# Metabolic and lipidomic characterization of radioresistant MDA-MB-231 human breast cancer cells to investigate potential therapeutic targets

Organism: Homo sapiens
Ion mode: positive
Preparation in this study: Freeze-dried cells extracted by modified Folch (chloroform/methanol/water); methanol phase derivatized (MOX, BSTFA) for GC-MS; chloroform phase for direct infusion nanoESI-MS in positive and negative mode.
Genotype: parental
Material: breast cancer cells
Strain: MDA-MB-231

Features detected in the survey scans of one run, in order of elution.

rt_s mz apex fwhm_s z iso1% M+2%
113 817.9 2.6e4 6 - - -
113 985.3 2.3e4 1 - - -
113 1036.6 2.2e4 4 - - -
113 1035.8 2.0e4 1 - - -
113 616.9 2.0e4 6 - - -
113 811.9 1.8e4 6 - - -
113 895.4 1.8e4 5 - - -
113 641.2 1.6e4 5 - - -
113 607.9 1.6e4 3 - - -
113 776.1 1.5e4 4 - - -
113 838.8 1.5e4 2 - - -
113 1039.4 1.5e4 4 - - -
113 641.8 1.5e4 3 - - -
113 532.3 2.8e4 4 - - -
113 595.4 2.0e4 4 - - -
113 627.2 1.9e4 6 - - -
113 608.2 1.9e4 4 - - -
113 783.6 1.9e4 6 - - -
113 768.7 1.9e4 2 - - -
113 811.3 1.8e4 9 - - -
113 769.5 1.7e4 5 - - -
113 507.3 2.3e4 1 - - -
113 593.0 2.6e4 4 - - -
113 612.0 2.3e4 6 - - -
113 613.1 2.2e4 2 - - -
113 822.3 2.2e4 5 - - -
113 622.5 1.9e4 4 - - -
113 834.2 1.6e4 1 - - -
113 640.2 1.5e4 2 - - -
113 790.9 2.8e4 1 1 79 -
113 790.3 2.7e4 1 1 78 -
113 762.7 2.7e4 5 - - -
113 763.6 2.5e4 2 - - -
113 821.3 2.4e4 5 - - -
113 764.1 2.3e4 1 - - -
113 809.9 1.5e4 6 - - -
114 704.5 2.0e4 5 - - -
114 615.2 1.8e4 2 - - -
114 703.3 1.7e4 6 - - -
114 1043.4 1.6e4 6 - - -
114 684.2 1.6e4 2 - - -
114 523.5 1.6e4 1 - - -
114 616.2 1.5e4 10 - - -
114 734.6 2.8e4 2 - - -
114 834.6 1.7e4 6 - - -
114 758.1 1.7e4 5 - - -
114 1033.4 1.6e4 2 - - -
114 754.4 1.4e4 2 - - -
114 808.5 2.0e4 1 - - -
114 624.1 1.7e4 4 - - -
114 814.9 2.0e4 2 - - -
114 833.2 2.0e4 2 - - -
114 748.6 2.0e4 2 - - -
114 578.4 1.8e4 1 - - -
114 775.0 1.8e4 1 1 75 -
114 706.6 1.7e4 2 - - -
114 629.1 1.6e4 2 - - -
115 819.8 3.0e4 6 - - -
115 800.0 2.8e4 2 - - -
115 782.7 2.7e4 2 - - -
115 720.4 2.4e4 7 - - -
115 718.6 2.3e4 3 - - -
115 508.7 2.2e4 4 - - -
115 1014.7 2.2e4 1 - - -
115 986.3 1.9e4 6 - - -
115 810.5 1.9e4 4 - - -
115 593.8 1.6e4 4 - - -
115 838.5 1.6e4 1 - - -
115 895.5 1.6e4 1 - - -
115 844.5 1.5e4 2 - - -
115 592.3 1.5e4 1 - - -
115 537.4 1.4e4 4 - - -
115 577.8 1.4e4 6 - - -
115 1014.0 2.8e4 1 - - -
115 824.8 2.4e4 3 - - -
115 785.8 2.4e4 1 - - -
115 1035.3 2.2e4 1 - - -
115 824.5 2.1e4 2 - - -
115 732.1 2.1e4 2 - - -
115 706.4 2.0e4 2 - - -
115 1035.9 2.0e4 2 1 99 -
115 612.1 2.0e4 1 - - -
115 796.6 1.8e4 2 1 70 -
115 815.3 1.8e4 1 - - -
115 721.4 1.8e4 5 - - -
115 1168.4 1.8e4 6 - - -
115 576.7 1.7e4 1 - - -
115 798.3 1.7e4 1 - - -
115 772.6 1.6e4 1 - - -
115 579.8 1.6e4 1 - - -
115 616.7 1.6e4 7 - - -
115 630.7 1.5e4 2 - - -
115 625.1 2.5e4 2 - - -
115 828.5 2.3e4 3 - - -
115 1033.8 2.1e4 6 - - -
115 1016.2 1.8e4 3 - - -
115 748.3 1.5e4 3 - - -
115 672.5 1.5e4 2 - - -
116 790.3 2.9e4 1 - - -
116 1015.0 2.9e4 1 - - -
116 763.6 2.8e4 0 - - -
116 821.5 2.4e4 1 - - -
116 808.8 2.2e4 4 - - -
116 1042.3 3.0e4 1 1 61 -
116 816.6 2.8e4 2 - - -
116 608.7 2.7e4 2 - - -
116 820.2 2.7e4 2 - - -
116 615.0 2.6e4 2 - - -
116 822.8 2.4e4 3 - - -
116 824.0 2.4e4 5 - - -
116 820.9 2.2e4 4 - - -
116 814.8 2.2e4 1 - - -
116 812.8 2.1e4 1 - - -
116 825.7 2.1e4 2 - - -
116 613.1 1.9e4 1 - - -
116 809.9 1.9e4 5 - - -
116 1035.4 1.8e4 2 - - -
116 796.5 1.7e4 2 - - -
116 632.3 1.7e4 2 - - -
116 1055.0 1.7e4 8 - - -
116 778.4 1.6e4 3 - - -
116 1094.4 1.6e4 2 - - -
116 783.2 1.5e4 4 - - -
116 579.9 1.5e4 1 - - -
116 831.8 1.5e4 2 - - -
116 680.9 1.5e4 3 - - -
116 576.3 1.7e4 3 - - -
116 1040.0 1.5e4 4 - - -
116 522.7 1.4e4 5 - - -
116 785.6 2.4e4 4 - - -
116 986.3 1.9e4 1 - - -
116 762.0 1.8e4 1 - - -
116 577.6 1.8e4 1 - - -
116 704.7 1.6e4 2 - - -
116 895.8 1.6e4 2 - - -
116 785.4 2.6e4 6 - - -
116 804.8 1.6e4 1 - - -
117 532.0 2.3e4 2 - - -
117 1035.6 1.8e4 4 - - -
117 640.9 1.6e4 4 - - -
117 815.6 1.5e4 2 - - -
117 593.1 2.3e4 4 - - -
117 584.8 2.1e4 3 - - -
117 508.7 1.9e4 1 - - -
117 531.7 1.7e4 2 - - -
117 504.5 1.6e4 2 - - -
117 817.0 2.5e4 3 - - -
117 734.4 2.4e4 3 - - -
117 577.9 2.0e4 4 - - -
117 832.6 2.0e4 2 - - -
117 794.4 1.5e4 3 - - -
117 610.1 2.3e4 2 - - -
117 895.9 1.5e4 1 - - -
117 579.4 1.5e4 4 - - -
117 769.7 1.6e4 2 - - -
117 720.8 1.6e4 2 - - -
117 842.7 1.6e4 3 - - -
117 798.9 1.6e4 3 - - -
118 718.6 2.4e4 3 - - -
118 1042.5 1.9e4 1 - - -
118 783.0 1.9e4 1 - - -
118 1035.0 1.9e4 3 - - -
118 816.7 1.9e4 2 - - -
118 537.0 1.7e4 2 - - -
118 578.8 2.7e4 3 - - -
118 627.5 1.8e4 3 - - -
118 606.6 1.7e4 2 - - -
118 614.1 1.5e4 2 - - -
118 815.3 2.0e4 1 - - -
118 578.6 2.5e4 4 - - -
118 794.6 2.3e4 2 1 60 -
118 611.3 2.2e4 3 - - -
118 774.8 2.2e4 2 1 67 -
118 610.1 2.1e4 2 - - -
118 792.5 2.0e4 1 - - -
118 735.5 2.0e4 2 - - -
118 834.3 1.9e4 1 - - -
118 627.2 1.8e4 2 - - -
118 630.7 1.8e4 2 - - -
118 813.1 1.8e4 2 - - -
118 747.8 1.7e4 2 - - -
118 598.8 1.7e4 4 - - -
118 1039.2 1.7e4 2 1 77 -
118 1007.2 1.6e4 4 1 98 -
118 823.7 1.5e4 4 - - -
118 810.8 1.5e4 3 - - -
118 735.2 1.5e4 1 - - -
118 838.9 1.4e4 3 - - -
118 1060.7 1.4e4 1 - - -
118 607.1 1.4e4 1 - - -
119 1009.1 3.0e4 7 1 71 -
119 823.0 3.0e4 2 1 76 -
119 758.8 3.0e4 1 - - -
119 746.5 2.8e4 1 - - -
119 808.5 2.5e4 3 - - -
119 609.9 2.5e4 3 - - -
119 759.5 2.4e4 4 - - -
119 794.4 2.2e4 1 1 61 -
119 592.8 2.2e4 2 - - -
119 823.3 2.2e4 3 - - -
